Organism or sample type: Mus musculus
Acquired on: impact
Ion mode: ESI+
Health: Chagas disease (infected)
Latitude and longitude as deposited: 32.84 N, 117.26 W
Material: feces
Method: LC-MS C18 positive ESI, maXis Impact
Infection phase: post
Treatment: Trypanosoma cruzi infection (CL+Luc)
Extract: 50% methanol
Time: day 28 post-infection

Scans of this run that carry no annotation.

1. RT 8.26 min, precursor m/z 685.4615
87.049	19
99.085	20
103.045	45
115.080	35
117.096	93
131.073	17
147.070	23
157.107	32
175.138	100
186.128	41
233.176	22
234.180	16
244.170	16
255.156	17
313.198	26
331.209	19
361.189	39
389.251	43
419.227	37
429.282	15
447.292	40
477.269	44
505.332	18
535.308	21
593.350	38
651.393	55
656.445	19
656.942	20

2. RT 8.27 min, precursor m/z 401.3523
81.075	7
95.090	7
97.070	60
98.074	5
105.076	5
107.090	6
109.070	100
109.105	7
110.073	7
119.090	6
121.105	7
123.085	15
123.122	7
133.105	8
135.121	8
145.105	5
147.121	9
149.137	8
159.121	6
161.136	6
173.137	5
175.152	7
177.132	8
253.197	4
299.240	13
365.323	9
383.332	20
384.336	6

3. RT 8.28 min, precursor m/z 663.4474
87.049	18
99.085	22
103.046	42
117.096	100
157.108	35
157.127	33
161.085	35
175.136	62
186.130	30
233.179	33
255.164	27
313.200	43
331.215	23
371.242	25
375.202	44
389.254	45
390.259	20
433.242	53
447.292	30
491.286	74
505.334	24
549.323	48
607.364	48
608.387	19
634.440	25
634.932	23
660.436	24
661.461	63

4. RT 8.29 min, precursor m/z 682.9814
87.048	6
99.084	8
103.044	12
115.080	10
117.094	23
118.096	4
133.087	6
147.070	5
157.110	7
157.125	8
175.137	27
177.117	7
186.129	7
233.180	5
331.219	6
389.247	8
447.298	5
477.265	4
535.310	9
593.347	12
621.412	5
651.397	7
656.949	6
678.968	5
679.456	100
679.965	48
680.464	18
681.456	7

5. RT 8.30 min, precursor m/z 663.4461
87.051	17
99.084	18
103.044	29
115.079	24
117.096	100
157.126	14
175.137	44
186.128	15
233.178	37
313.202	15
331.214	13
375.195	21
389.254	50
429.286	19
433.241	16
434.245	20
447.298	23
491.289	27
505.333	20
549.325	18
563.377	14
579.388	13
607.362	21
634.432	19
634.936	20
660.445	16
661.095	12
661.460	41

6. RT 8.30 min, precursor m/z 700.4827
89.064	24
115.078	35
117.096	77
131.074	100
133.092	30
157.106	25
175.136	79
184.077	95
186.129	22
233.179	29
331.209	25
371.240	25
389.250	39
391.239	30
429.284	27
447.294	32
449.276	48
463.252	20
505.336	23
507.309	23
565.354	33
566.364	27
623.404	21
663.433	46
663.929	20
681.439	42
682.438	23
696.944	24

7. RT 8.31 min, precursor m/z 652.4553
87.049	10
99.086	16
103.044	21
115.081	10
117.095	23
131.080	9
157.128	20
161.084	8
175.137	31
233.176	17
313.204	8
337.274	100
338.272	17
375.206	11
389.254	11
419.262	9
433.239	21
447.294	11
491.278	14
535.347	15
549.323	8
593.392	8
607.367	11
619.411	8
649.412	26
649.911	13
650.079	9
650.418	10

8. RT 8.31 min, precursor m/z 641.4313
81.036	20
87.049	16
99.084	27
117.059	32
117.097	95
131.075	20
157.109	28
157.124	40
175.137	100
186.130	16
233.177	37
255.158	21
313.199	22
331.176	22
331.211	17
371.245	27
389.216	34
389.248	47
447.252	34
447.288	27
487.322	20
505.302	52
563.340	33
593.393	16
612.418	72
612.924	39
613.412	22
621.379	28

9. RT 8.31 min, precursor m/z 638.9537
87.049	17
99.085	45
108.092	16
115.081	18
117.060	47
117.096	100
118.101	16
157.124	30
175.097	18
175.137	82
186.128	34
233.181	36
291.217	17
313.197	22
331.178	22
331.213	17
389.217	44
447.260	46
448.262	17
505.295	34
563.340	43
603.411	17
612.419	86
612.920	54
621.391	29
635.424	42
635.734	18
637.395	19

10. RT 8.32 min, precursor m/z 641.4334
81.037	19
87.049	32
99.086	26
115.081	19
117.062	24
117.095	100
133.091	24
157.123	23
175.101	22
175.137	82
186.124	20
233.177	28
313.199	26
331.180	37
331.211	26
371.244	18
389.216	40
389.252	48
429.282	20
447.260	58
448.261	18
505.305	53
545.373	18
563.340	52
593.387	16
612.419	67
612.919	62
621.382	33

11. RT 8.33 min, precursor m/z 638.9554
87.050	16
108.091	21
115.080	23
117.058	27
117.096	100
157.110	19
157.126	22
175.102	24
175.137	54
186.127	18
291.211	15
313.205	26
331.176	19
331.213	19
371.244	15
389.217	34
389.255	50
447.260	41
448.261	17
505.297	30
563.345	30
612.414	59
612.913	35
621.385	38
635.419	34
635.738	16
635.937	20
636.407	16

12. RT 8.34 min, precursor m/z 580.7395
99.084	35
115.080	28
117.097	73
133.092	24
157.107	32
175.137	62
186.130	24
233.177	24
313.201	46
331.212	49
389.253	66
447.296	100
448.294	33
481.257	32
505.339	57
539.303	31
540.310	24
563.386	26
564.374	34
577.363	30
578.340	23

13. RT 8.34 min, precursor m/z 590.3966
87.048	12
117.096	20
133.089	13
157.123	15
175.138	25
193.123	12
233.176	12
313.204	13
331.202	14
389.253	13
403.238	12
443.259	12
447.292	20
448.309	14
505.333	12
519.317	20
554.375	100
554.877	67
555.382	41
555.880	17
567.712	15
587.035	16
587.358	18
587.396	21

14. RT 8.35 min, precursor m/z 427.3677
81.077	5
95.090	7
109.107	6
119.091	4
121.106	7
137.099	5
149.100	20
161.102	5
163.116	6
165.095	100
166.096	9
175.118	6
177.094	8
177.133	4
179.111	5
189.095	4
189.129	5
190.105	4
191.112	7
193.127	4
203.109	11
203.150	4
205.126	13
206.130	4
219.144	4
233.157	4
247.097	5

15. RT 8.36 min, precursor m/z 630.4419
87.049	29
99.085	53
108.090	19
115.081	44
117.059	37
117.096	100
133.090	39
157.108	29
157.130	44
175.102	25
175.136	90
233.179	55
273.129	17
313.201	38
331.213	37
389.214	58
389.256	42
433.285	18
447.258	77
505.301	61
549.364	23
563.339	53
607.397	22
621.381	54
626.893	30
627.415	31
627.895	29
628.453	22

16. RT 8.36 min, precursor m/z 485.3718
483.386	100

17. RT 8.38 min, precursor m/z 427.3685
83.090	3
107.088	3
135.124	4
137.100	5
149.101	14
159.122	4
163.116	5
165.095	100
166.097	6
173.138	3
175.119	4
177.095	10
177.131	3
189.098	4
189.134	6
191.112	7
203.108	6
204.115	3
205.127	12
219.139	7

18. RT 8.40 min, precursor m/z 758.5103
87.050	25
99.085	29
103.045	39
115.081	39
117.096	100
131.076	24
157.106	30
157.127	54
175.137	62
176.139	16
186.128	37
233.180	37
255.164	16
291.220	22
313.202	20
389.250	34
390.252	23
391.197	33
447.292	28
449.234	26
505.337	21
507.278	27
563.372	17
565.321	29
623.360	29
681.406	42
739.442	25
740.442	18

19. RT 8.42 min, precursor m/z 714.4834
87.050	18
99.087	18
103.044	36
115.081	24
117.096	100
147.069	20
157.109	35
157.124	30
172.094	17
175.138	71
177.121	19
186.129	44
205.107	17
233.176	35
313.202	38
331.210	20
361.186	24
389.257	47
419.222	33
447.290	32
477.270	42
505.331	30
535.312	52
563.378	17
593.353	50
651.394	46
709.436	43
710.446	19

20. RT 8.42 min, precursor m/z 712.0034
87.050	16
99.085	26
103.041	19
108.091	24
117.095	100
137.111	20
147.069	19
157.108	26
157.125	27
175.136	76
186.128	34
233.178	46
291.219	15
313.201	16
331.211	19
361.181	21
389.255	26
419.228	27
447.299	25
477.269	23
505.336	17
535.309	29
593.353	25
651.392	41
685.464	16
708.483	28
709.439	36
710.449	19

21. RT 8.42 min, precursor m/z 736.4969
87.049	40
99.085	30
103.042	15
115.081	17
117.096	100
133.090	18
157.108	33
157.127	46
175.137	93
186.128	40
233.179	57
255.159	18
291.218	19
313.201	28
331.213	20
347.173	19
371.244	16
389.251	40
405.212	39
447.294	53
463.256	25
505.339	43
521.297	25
563.379	18
579.342	39
580.340	14
637.378	42
695.423	29

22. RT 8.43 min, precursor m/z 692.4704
81.036	15
87.049	24
99.086	30
103.043	26
115.080	17
117.096	100
157.108	21
157.125	20
175.135	54
186.128	19
233.179	25
313.203	29
331.212	18
371.240	15
375.201	32
389.249	46
429.284	15
433.241	31
447.296	31
487.325	13
491.284	34
505.335	23
549.326	40
563.380	11
607.368	31
663.446	14
663.947	15
665.412	30

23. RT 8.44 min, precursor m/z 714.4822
87.050	21
99.085	18
103.045	22
115.079	27
117.095	100
147.069	20
157.108	37
157.126	21
175.138	73
186.130	44
205.111	18
233.180	35
313.203	28
331.211	20
361.186	27
389.252	43
419.229	32
420.231	16
447.294	30
477.266	38
505.333	29
535.308	44
563.375	20
593.352	37
651.393	42
652.392	17
709.433	35
710.440	23

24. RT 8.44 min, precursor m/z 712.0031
99.084	18
103.044	41
108.090	28
115.080	18
117.096	100
157.124	38
172.095	18
175.137	61
186.128	25
205.111	22
233.176	48
313.203	22
361.183	32
389.253	37
419.228	24
447.295	38
477.269	34
505.331	23
535.308	34
593.346	26
621.412	18
651.392	33
708.481	76
708.790	25
708.985	31
709.125	32
709.445	52
710.439	36

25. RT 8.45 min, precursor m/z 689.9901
87.048	22
99.086	32
103.044	39
108.091	38
115.080	31
117.095	90
157.109	33
157.127	46
161.084	18
175.137	100
179.101	18
186.128	39
233.179	41
313.200	20
331.213	18
371.242	26
375.201	31
389.256	39
433.244	52
447.293	33
491.283	41
505.335	20
549.328	36
607.375	32
663.454	26
663.954	28
665.412	39
686.459	29

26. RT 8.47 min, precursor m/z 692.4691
81.036	17
87.049	23
99.086	22
103.044	25
115.079	16
117.096	100
157.110	24
161.085	21
175.137	81
176.140	18
179.102	16
186.127	30
233.178	39
255.162	18
313.201	25
331.212	30
371.242	23
375.203	33
389.253	36
433.243	48
447.295	44
491.285	38
492.287	18
505.337	29
549.327	42
607.369	36
665.410	36
689.462	21

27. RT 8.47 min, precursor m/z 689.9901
87.051	17
99.087	34
103.044	39
115.080	18
117.096	100
133.091	17
157.125	30
175.137	56
186.127	33
233.178	24
291.223	18
313.203	15
331.210	25
371.245	22
375.205	24
389.250	29
433.241	32
447.291	23
491.284	50
505.336	24
549.328	37
607.365	27
663.448	22
665.408	28
666.418	18
686.464	43
686.969	21
687.440	18

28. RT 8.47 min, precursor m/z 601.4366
87.048	31
89.064	15
99.086	29
115.081	30
117.095	99
133.094	25
157.105	15
157.128	45
175.137	52
186.130	17
233.180	41
255.161	42
313.200	34
331.214	36
371.240	24
387.240	15
389.254	98
390.254	16
429.288	21
445.273	18
447.296	100
448.300	17
503.315	19
505.335	76
506.338	22
563.379	71
564.380	21
599.430	24

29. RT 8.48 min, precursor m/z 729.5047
81.036	17
87.050	27
99.087	24
108.092	22
115.081	31
117.096	100
133.091	26
157.109	30
157.128	37
175.135	54
177.115	19
186.128	36
187.120	18
233.178	51
306.282	79
313.198	20
331.211	28
333.194	17
389.251	42
391.233	20
447.296	42
449.276	28
505.338	30
507.313	31
563.378	17
565.356	38
623.397	33
681.442	39

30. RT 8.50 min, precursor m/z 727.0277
87.048	21
99.085	32
108.090	21
115.080	42
117.096	99
133.090	33
137.112	24
157.111	31
157.127	34
158.096	19
175.136	100
177.117	30
186.127	28
233.177	35
306.282	91
313.203	25
389.250	37
391.237	19
447.298	36
449.273	19
505.335	27
507.316	42
565.357	34
623.399	36
681.436	30
723.458	28
724.480	20
725.457	31
